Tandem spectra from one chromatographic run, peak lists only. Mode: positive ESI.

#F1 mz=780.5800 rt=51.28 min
184.023,84;
266.239,29;
363.305,29;
364.266,563;
387.314,58;
388.298,120;
389.292,106;
390.282,291;
391.324,104;
392.298,274;
393.295,315;
394.285,152;
417.345,298;
418.317,142;
420.330,53;
421.330,70;
422.344,50;
611.612,21;
625.573,23;
639.599,999;
721.502,79;
762.619,269

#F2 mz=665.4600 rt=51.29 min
552.364,55;
553.359,128;
608.459,217;
609.412,999;
610.086,36

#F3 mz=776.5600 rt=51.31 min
184.028,255;
185.007,30;
385.259,376;
387.289,47;
390.263,112;
392.264,999;
392.955,37;
577.556,26;
591.572,91;
635.571,78;
733.548,229;
758.572,166

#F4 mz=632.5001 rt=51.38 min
264.184,29;
265.182,124;
266.215,29;
267.225,38;
273.261,26;
291.191,36;
293.213,118;
294.259,28;
321.371,31;
341.348,81;
342.292,81;
347.307,67;
349.307,55;
391.113,64;
447.151,280;
503.218,999;
521.354,31;
557.589,30;
559.232,407;
577.395,388;
597.345,41;
613.658,56;
614.794,345;
615.480,459

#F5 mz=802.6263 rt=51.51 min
184.038,999;
185.021,42;
186.042,21;
385.295,26;
418.335,97;
603.552,100;
617.582,58;
661.590,55;
758.541,29;
759.580,165;
760.602,21;
784.622,36

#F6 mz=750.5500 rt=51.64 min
184.021,51;
266.244,33;
359.305,115;
361.255,181;
364.229,999;
365.238,55;
366.304,22;
386.288,22;
387.261,437;
390.248,716;
392.267,428;
609.548,179;
707.504,64;
732.545,322

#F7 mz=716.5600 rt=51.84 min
184.012,375;
325.241,79;
339.247,254;
353.295,26;
364.227,107;
378.246,999;
392.264,391;
575.516,238;
698.570,223

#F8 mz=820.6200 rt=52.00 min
184.018,999;
184.894,43;
549.598,38;
552.361,55;
635.630,54;
679.612,269;
760.638,51;
761.573,279;
762.628,30;
777.683,27;
802.628,29;
803.656,21;
820.632,36

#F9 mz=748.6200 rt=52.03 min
184.023,742;
185.022,162;
186.027,64;
364.231,656;
385.253,254;
390.257,42;
563.562,31;
605.581,104;
606.586,135;
607.573,999;
608.255,38;
730.533,122

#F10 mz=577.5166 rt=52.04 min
121.011,19;
123.040,22;
125.121,8;
135.172,29;
137.084,20;
149.069,24;
151.067,32;
163.145,15;
165.132,23;
219.225,10;
221.230,22;
237.169,38;
239.160,216;
240.168,9;
247.176,75;
265.209,377;
266.172,9;
267.183,19;
293.217,8;
295.253,8;
297.326,8;
303.229,10;
313.236,15;
321.246,115;
341.258,22;
503.485,67;
507.390,8;
521.416,69;
559.480,43;
560.494,12;
568.882,21;
569.485,13;
577.511,999

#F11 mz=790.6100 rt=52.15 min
184.032,336;
184.995,81;
186.006,32;
605.580,999;
606.185,29;
649.608,106;
747.579,21

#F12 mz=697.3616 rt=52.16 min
305.272,166;
311.335,27;
323.264,999;
339.981,256;
551.519,25;
573.564,80;
585.473,37;
599.608,25;
641.478,425;
679.061,56;
680.227,871

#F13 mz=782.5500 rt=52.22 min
184.073,418;
389.326,144;
390.330,285;
391.318,205;
392.301,498;
393.306,711;
394.293,371;
599.547,163;
602.634,52;
620.616,28;
627.591,66;
641.653,221;
723.535,999;
763.658,22;
764.636,195

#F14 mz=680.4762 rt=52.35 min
184.076,20;
566.748,25;
567.546,35;
568.438,60;
622.553,27;
623.425,195;
624.444,999;
662.601,108;
663.474,67;
669.573,21

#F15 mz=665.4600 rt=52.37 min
552.316,50;
553.314,121;
608.434,217;
609.384,999;
610.310,21

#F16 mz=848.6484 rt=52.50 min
183.997,999;
184.905,35;
526.322,26;
549.501,23;
577.595,29;
649.638,22;
663.661,89;
707.614,858;
747.564,38;
788.597,118;
789.596,64

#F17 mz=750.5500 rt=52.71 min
184.002,68;
184.994,31;
266.189,24;
359.215,99;
361.224,172;
364.220,999;
365.240,58;
366.198,30;
386.247,23;
387.265,429;
390.249,707;
392.233,393;
609.544,140;
707.577,48;
732.543,317

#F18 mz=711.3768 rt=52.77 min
319.278,209;
337.294,999;
339.935,209;
587.555,24;
613.654,31;
655.526,180;
693.727,216;
694.346,667

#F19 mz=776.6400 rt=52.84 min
184.007,917;
184.999,220;
186.002,86;
385.244,359;
387.275,49;
390.252,131;
392.271,999;
577.511,32;
591.576,115;
635.552,50;
733.542,91;
758.588,181

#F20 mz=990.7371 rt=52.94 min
239.237,25;
369.080,35;
414.053,66;
605.795,49;
627.900,38;
648.844,78;
666.772,999;
674.602,32;
689.722,133;
691.653,27;
717.744,24;
748.719,31;
800.557,24;
823.714,25;
828.719,267;
845.293,35;
847.744,21;
892.884,24;
925.477,21;
932.453,63;
955.284,26;
972.796,145;
973.754,53

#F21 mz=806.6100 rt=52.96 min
184.042,173;
294.287,32;
361.282,166;
385.273,48;
386.285,85;
387.275,59;
389.313,38;
390.320,24;
392.283,999;
392.931,48;
415.338,518;
418.342,116;
420.335,188;
421.337,284;
422.339,142;
446.363,906;
538.374,22;
607.625,40;
665.627,215;
747.563,53;
788.623,365

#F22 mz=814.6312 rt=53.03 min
183.995,999;
184.981,56;
629.538,379;
755.500,26;
795.679,41;
796.665,101

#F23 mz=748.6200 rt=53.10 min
184.003,999;
184.985,79;
186.003,31;
364.236,235;
385.249,102;
606.569,20;
607.550,206;
730.508,47

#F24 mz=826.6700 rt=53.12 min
184.008,318;
185.022,56;
627.556,999;
628.431,22;
641.546,42;
646.683,44;
664.695,22;
685.618,132;
767.525,76;
768.585,21;
783.546,130;
784.554,56;
808.680,249

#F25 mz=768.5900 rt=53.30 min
184.031,197;
377.289,31;
378.252,22;
392.308,87;
406.303,30;
627.538,999;
628.237,48;
709.538,133;
725.549,32;
750.580,23

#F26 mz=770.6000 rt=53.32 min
183.996,854;
184.996,35;
393.341,31;
504.398,45;
627.641,50;
628.545,55;
629.559,999;
711.547,555;
727.454,55;
752.673,28

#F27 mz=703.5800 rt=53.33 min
184.023,999;
184.880,30;
339.288,128;
340.276,138;
364.263,533;
365.242,484;
647.538,26;
685.578,294

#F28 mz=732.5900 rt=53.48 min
184.022,728;
339.263,141;
340.271,233;
341.274,152;
364.266,29;
365.247,42;
392.286,625;
393.275,999;
394.280,643;
591.578,505;
714.602,297

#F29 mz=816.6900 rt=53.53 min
183.997,999;
184.980,234;
186.011,131;
631.576,229;
757.577,87;
773.633,28;
797.743,36;
798.708,209

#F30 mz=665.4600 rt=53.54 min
552.313,52;
553.337,130;
608.409,233;
609.369,999;
609.970,46

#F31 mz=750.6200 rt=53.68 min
183.993,999;
184.997,310;
185.995,118;
266.272,22;
359.210,66;
361.239,114;
364.217,679;
365.188,47;
387.252,300;
390.233,443;
392.259,220;
609.591,97;
707.547,24;
732.564,256

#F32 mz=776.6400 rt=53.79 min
183.994,999;
184.993,269;
185.997,104;
385.254,87;
390.254,34;
392.258,244;
652.604,204;
733.576,22;
758.545,51

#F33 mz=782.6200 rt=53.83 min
184.036,150;
264.260,37;
356.379,21;
361.279,37;
362.289,62;
363.293,32;
390.307,86;
392.305,22;
393.329,56;
420.352,161;
421.347,268;
422.338,165;
446.374,68;
590.642,55;
599.569,63;
602.621,999;
603.247,46;
604.640,109;
620.647,443;
641.636,199;
723.541,350;
764.649,114

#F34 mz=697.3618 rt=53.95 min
305.291,219;
311.333,41;
323.297,999;
340.040,231;
417.362,26;
473.412,42;
529.403,85;
551.462,22;
557.439,36;
573.505,111;
585.409,54;
599.602,48;
623.499,43;
640.524,27;
641.497,608;
678.681,79;
679.662,417;
680.370,814

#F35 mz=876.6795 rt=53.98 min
184.040,999;
564.457,26;
577.592,150;
603.536,66;
605.558,23;
691.737,127;
693.532,32;
733.664,56;
734.659,67;
735.653,730;
740.530,22;
745.608,75;
817.594,37;
842.114,20;
858.720,35;
859.769,41

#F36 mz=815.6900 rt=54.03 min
184.016,999;
185.018,255;
186.003,72;
630.578,89;
796.759,35;
797.718,241

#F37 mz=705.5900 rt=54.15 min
184.030,999;
185.007,43;
313.269,22;
314.229,26;
364.273,33;
365.248,41;
392.269,144;
393.269,158;
564.633,24;
649.529,20;
687.568,127

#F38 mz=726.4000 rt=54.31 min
333.311,96;
334.304,230;
339.951,200;
340.958,72;
351.316,313;
352.321,999;
362.284,40;
363.241,110;
364.227,318;
365.237,124;
366.251,75;
390.224,40;
585.600,72;
666.432,47;
667.528,75;
670.548,30;
683.606,48;
707.719,35;
708.714,230;
709.377,742

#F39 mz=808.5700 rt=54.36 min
184.035,204;
262.206,29;
384.369,22;
390.268,22;
420.318,39;
421.329,60;
422.326,34;
446.340,27;
616.631,56;
625.552,40;
628.645,999;
630.652,104;
646.661,426;
667.621,421;
749.549,198;
790.639,47

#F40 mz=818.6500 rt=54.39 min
184.010,999;
184.995,168;
185.994,53;
434.372,55;
633.596,379;
677.594,70;
759.544,202;
760.591,22;
775.471,29;
800.581,45

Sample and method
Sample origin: Homo sapiens
Instrument: LTQ Orbitrap Velos
Preparation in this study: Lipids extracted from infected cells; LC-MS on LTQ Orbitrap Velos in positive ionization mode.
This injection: dose: MOI 5; time: 36 h post-infection; treatment: mock infection; material: cells; strain: 2B4; method: lipidomics, positive ionization, LTQ Orbitrap Velos
Dataset: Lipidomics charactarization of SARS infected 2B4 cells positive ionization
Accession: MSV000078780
